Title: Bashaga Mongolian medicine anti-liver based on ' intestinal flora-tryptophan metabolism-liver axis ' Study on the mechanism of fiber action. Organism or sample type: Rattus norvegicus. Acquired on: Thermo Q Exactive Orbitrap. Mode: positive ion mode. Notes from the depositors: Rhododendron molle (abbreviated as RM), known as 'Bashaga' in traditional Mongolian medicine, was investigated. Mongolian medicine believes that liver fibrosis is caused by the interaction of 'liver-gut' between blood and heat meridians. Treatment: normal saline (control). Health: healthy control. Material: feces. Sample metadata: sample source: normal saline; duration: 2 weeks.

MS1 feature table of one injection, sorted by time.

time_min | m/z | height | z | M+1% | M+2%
1.32 | 245.150 | 3.3e5 | - | - | -
1.32 | 233.150 | 3.2e5 | - | - | -
1.32 | 117.103 | 3.0e5 | - | - | -
1.32 | 210.098 | 3.0e5 | - | - | -
1.32 | 260.113 | 2.8e5 | - | - | -
1.32 | 284.992 | 2.8e5 | - | - | -
1.32 | 185.961 | 2.8e5 | - | - | -
1.32 | 332.145 | 2.7e5 | - | - | -
1.32 | 176.972 | 2.5e5 | - | - | -
1.36 | 146.081 | 1.8e6 | - | - | -
1.36 | 134.081 | 1.8e6 | - | - | -
1.36 | 104.071 | 1.5e6 | - | - | -
1.36 | 166.054 | 1.5e6 | - | - | -
1.36 | 421.020 | 1.3e6 | - | - | -
1.36 | 185.039 | 1.2e6 | - | - | -
1.36 | 206.139 | 1.1e6 | - | - | -
1.36 | 220.082 | 9.4e5 | - | - | -
1.36 | 238.129 | 8.6e5 | - | - | -
1.36 | 307.150 | 8.5e5 | - | - | -
1.36 | 325.022 | 8.5e5 | - | - | -
1.36 | 154.054 | 7.7e5 | - | - | -
1.36 | 177.087 | 6.7e5 | - | - | -
1.36 | 275.135 | 6.1e5 | - | - | -
1.36 | 282.119 | 4.7e5 | - | - | -
1.36 | 224.600 | 4.4e5 | - | - | -
1.36 | 148.067 | 4.4e5 | - | - | -
1.36 | 292.114 | 4.3e5 | - | - | -
1.36 | 236.150 | 3.9e5 | - | - | -
1.36 | 189.087 | 3.5e5 | - | - | -
1.36 | 312.129 | 2.6e5 | - | - | -
1.36 | 178.050 | 2.4e5 | - | - | -
1.39 | 244.166 | 1.9e6 | - | - | -
1.39 | 263.993 | 1.9e6 | - | - | -
1.39 | 173.042 | 1.8e6 | - | - | -
1.39 | 162.076 | 1.5e6 | - | - | -
1.39 | 193.025 | 1.4e6 | - | - | -
1.39 | 240.956 | 1.1e6 | - | - | -
1.39 | 173.092 | 8.5e5 | - | - | -
1.39 | 204.980 | 8.3e5 | - | - | -
1.39 | 115.039 | 8.2e5 | - | - | -
1.39 | 219.035 | 7.5e5 | - | - | -
1.39 | 213.124 | 7.0e5 | - | - | -
1.39 | 133.050 | 6.7e5 | - | - | -
1.39 | 184.020 | 6.5e5 | - | - | -
1.39 | 168.087 | 5.6e5 | - | - | -
1.39 | 252.985 | 5.1e5 | - | - | -
1.39 | 133.060 | 5.0e5 | - | - | -
1.39 | 157.098 | 4.9e5 | - | - | -
1.39 | 432.172 | 4.3e5 | - | - | -
1.39 | 276.192 | 4.1e5 | - | - | -
1.39 | 150.076 | 4.0e5 | - | - | -
1.39 | 262.093 | 3.9e5 | - | - | -
1.39 | 203.972 | 3.8e5 | - | - | -
1.39 | 243.145 | 3.1e5 | - | - | -
1.39 | 173.961 | 3.1e5 | - | - | -
1.39 | 151.087 | 2.2e5 | - | - | -
1.39 | 111.056 | 2.1e5 | - | - | -
1.39 | 210.124 | 1.8e5 | - | - | -
1.43 | 289.057 | 1.8e6 | - | - | -
1.43 | 186.969 | 1.7e6 | - | - | -
1.43 | 274.052 | 1.5e6 | - | - | -
1.43 | 202.192 | 1.4e6 | - | - | -
1.43 | 250.129 | 1.4e6 | - | - | -
1.43 | 310.114 | 1.4e6 | - | - | -
1.43 | 206.995 | 1.2e6 | - | - | -
1.43 | 433.020 | 1.2e6 | - | - | -
1.43 | 132.959 | 1.2e6 | - | - | -
1.43 | 164.985 | 1.2e6 | - | - | -
1.43 | 490.177 | 1.1e6 | - | - | -
1.43 | 266.124 | 1.0e6 | - | - | -
1.43 | 235.093 | 9.3e5 | - | - | -
1.43 | 201.160 | 8.0e5 | - | - | -
1.43 | 338.183 | 7.0e5 | - | - | -
1.43 | 144.959 | 7.0e5 | - | - | -
1.43 | 248.124 | 6.9e5 | - | - | -
1.43 | 262.104 | 6.4e5 | - | - | -
1.43 | 234.098 | 5.7e5 | - | - | -
1.43 | 402.162 | 5.4e5 | - | - | -
1.43 | 273.082 | 5.3e5 | - | - | -
1.43 | 192.087 | 4.8e5 | - | - | -
1.43 | 258.098 | 4.5e5 | - | - | -
1.43 | 307.011 | 4.3e5 | - | - | -
1.43 | 307.114 | 4.1e5 | - | - | -
1.43 | 248.990 | 4.1e5 | - | - | -
1.43 | 200.103 | 2.9e5 | - | - | -
1.43 | 300.156 | 2.7e5 | - | - | -
1.43 | 139.039 | 2.4e5 | - | - | -
1.46 | 274.092 | 1.9e6 | - | - | -
1.46 | 127.039 | 1.7e6 | - | - | -
1.46 | 216.123 | 1.6e6 | - | - | -
1.46 | 113.000 | 1.5e6 | - | - | -
1.46 | 397.043 | 1.5e6 | - | - | -
1.46 | 163.060 | 1.4e6 | - | - | -
1.46 | 277.001 | 1.4e6 | - | - | -
1.46 | 266.065 | 1.4e6 | - | - | -
1.46 | 396.035 | 1.3e6 | - | - | -
1.46 | 234.134 | 1.3e6 | - | - | -
1.46 | 161.092 | 1.2e6 | - | - | -
1.46 | 337.022 | 1.2e6 | - | - | -
1.46 | 226.082 | 1.1e6 | - | - | -
1.46 | 203.103 | 1.0e6 | - | - | -
1.46 | 292.103 | 9.9e5 | - | - | -
1.46 | 342.140 | 9.7e5 | - | - | -
1.46 | 260.054 | 9.4e5 | - | - | -
1.46 | 220.118 | 9.2e5 | - | - | -
1.46 | 126.055 | 9.1e5 | - | - | -
1.46 | 221.113 | 8.9e5 | - | - | -
1.46 | 205.082 | 8.7e5 | - | - | -
1.46 | 303.166 | 8.2e5 | - | - | -
1.46 | 280.052 | 8.0e5 | - | - | -
1.46 | 248.113 | 7.8e5 | - | - | -
1.46 | 232.975 | 7.0e5 | - | - | -
1.46 | 374.156 | 6.7e5 | - | - | -
1.46 | 215.996 | 5.6e5 | - | - | -
1.46 | 367.032 | 5.1e5 | - | - | -
1.46 | 355.078 | 5.1e5 | - | - | -
1.46 | 361.078 | 4.9e5 | - | - | -
1.46 | 218.114 | 4.6e5 | - | - | -
1.46 | 200.092 | 4.2e5 | - | - | -
1.46 | 276.017 | 3.8e5 | - | - | -
1.46 | 258.006 | 3.7e5 | - | - | -
1.46 | 271.046 | 3.7e5 | - | - | -
1.46 | 263.160 | 3.7e5 | - | - | -
1.46 | 289.092 | 3.4e5 | - | - | -
1.46 | 441.053 | 3.2e5 | - | - | -
1.46 | 324.129 | 3.0e5 | - | - | -
1.46 | 383.028 | 2.6e5 | - | - | -
1.50 | 144.066 | 2.1e6 | - | - | -
1.50 | 245.113 | 1.1e6 | - | - | -
1.50 | 253.130 | 1.1e6 | - | - | -
1.50 | 301.151 | 1.1e6 | - | - | -
1.50 | 255.134 | 9.0e5 | - | - | -
1.50 | 232.118 | 8.9e5 | - | - | -
1.50 | 230.114 | 8.3e5 | - | - | -
1.50 | 322.022 | 7.1e5 | - | - | -
1.50 | 254.114 | 6.9e5 | - | - | -
1.50 | 216.098 | 6.7e5 | - | - | -
1.50 | 320.145 | 6.6e5 | - | - | -
1.50 | 185.092 | 6.5e5 | - | - | -
1.50 | 252.144 | 6.4e5 | - | - | -
1.50 | 274.104 | 6.2e5 | - | - | -
1.50 | 186.088 | 6.2e5 | - | - | -
1.50 | 191.103 | 5.6e5 | - | - | -
1.50 | 243.134 | 5.1e5 | - | - | -
1.50 | 172.097 | 4.6e5 | - | - | -
1.50 | 109.029 | 4.5e5 | - | - | -
1.50 | 278.124 | 4.5e5 | - | - | -
1.50 | 330.140 | 4.4e5 | - | - | -
1.50 | 255.145 | 4.3e5 | - | - | -
1.50 | 216.087 | 4.3e5 | - | - | -
1.50 | 264.108 | 4.3e5 | - | - | -
1.50 | 217.082 | 3.9e5 | - | - | -
1.50 | 232.093 | 3.7e5 | - | - | -
1.50 | 317.146 | 3.6e5 | - | - | -
1.50 | 263.124 | 3.6e5 | - | - | -
1.50 | 273.108 | 3.3e5 | - | - | -
1.50 | 391.183 | 3.2e5 | - | - | -
1.50 | 153.102 | 2.7e5 | - | - | -
1.50 | 270.145 | 2.7e5 | - | - | -
1.50 | 309.119 | 2.6e5 | - | - | -
1.50 | 140.082 | 2.5e5 | - | - | -
1.53 | 114.067 | 2.0e6 | - | - | -
1.53 | 233.113 | 1.8e6 | - | - | -
1.53 | 227.114 | 1.6e6 | - | - | -
1.53 | 280.139 | 1.6e6 | - | - | -
1.53 | 188.092 | 1.3e6 | - | - | -
1.53 | 322.150 | 1.3e6 | - | - | -
1.53 | 208.155 | 1.2e6 | - | - | -
1.53 | 303.119 | 1.2e6 | - | - | -
1.53 | 157.061 | 1.1e6 | - | - | -
1.53 | 239.081 | 1.1e6 | - | - | -
1.53 | 389.192 | 1.1e6 | - | - | -
1.53 | 229.130 | 1.0e6 | - | - | -
1.53 | 155.034 | 1.0e6 | - | - | -
1.53 | 144.102 | 1.0e6 | - | - | -
1.53 | 198.088 | 1.0e6 | - | - | -
1.53 | 143.082 | 9.8e5 | - | - | -
1.53 | 259.140 | 8.8e5 | - | - | -
1.53 | 171.077 | 7.5e5 | - | - | -
1.53 | 142.086 | 7.2e5 | - | - | -
1.53 | 170.081 | 7.1e5 | - | - | -
1.53 | 128.071 | 7.1e5 | - | - | -
1.53 | 188.103 | 7.1e5 | - | - | -
1.53 | 310.150 | 6.9e5 | - | - | -
1.53 | 231.098 | 6.6e5 | - | - | -
1.53 | 291.119 | 6.2e5 | - | - | -
1.53 | 217.119 | 5.9e5 | - | - | -
1.53 | 201.087 | 5.9e5 | - | - | -
1.53 | 204.123 | 5.8e5 | - | - | -
1.53 | 315.155 | 5.7e5 | - | - | -
1.53 | 215.103 | 5.6e5 | - | - | -
1.53 | 202.108 | 5.5e5 | - | - | -
1.53 | 172.108 | 5.4e5 | - | - | -
1.53 | 306.155 | 5.3e5 | - | - | -
1.53 | 196.072 | 4.8e5 | - | - | -
1.53 | 321.130 | 4.8e5 | - | - | -
1.53 | 248.150 | 4.6e5 | - | - | -
1.53 | 129.103 | 4.6e5 | - | - | -
1.53 | 101.060 | 4.6e5 | - | - | -
1.53 | 295.103 | 4.6e5 | - | - | -
